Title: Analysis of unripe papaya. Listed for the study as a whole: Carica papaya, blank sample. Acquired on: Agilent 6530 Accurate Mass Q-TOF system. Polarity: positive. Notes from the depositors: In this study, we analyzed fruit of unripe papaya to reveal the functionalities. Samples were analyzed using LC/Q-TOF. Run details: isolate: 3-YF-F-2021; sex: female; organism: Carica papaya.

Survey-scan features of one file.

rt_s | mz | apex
2681 | 112.956 | 1.3e3
2684 | 112.958 | 1.2e3
2684 | 139.966 | 1.6e3
2685 | 146.979 | 1.3e3
2686 | 175.976 | 1.4e3
2686 | 97.934 | 1.2e3
2689 | 112.961 | 1.3e3
2690 | 101.071 | 1.5e3
2690 | 172.966 | 1.2e3
2691 | 694.140 | 1.2e3
2691 | 175.974 | 1.4e3
2691 | 246.864 | 1.2e3
2694 | 97.934 | 1.5e3
2694 | 100.933 | 1.9e3
2694 | 138.973 | 1.3e3
2695 | 138.966 | 1.3e3
2696 | 125.965 | 2.2e3
2696 | 79.943 | 1.3e3
2697 | 157.967 | 1.4e3
2698 | 126.966 | 1.6e3
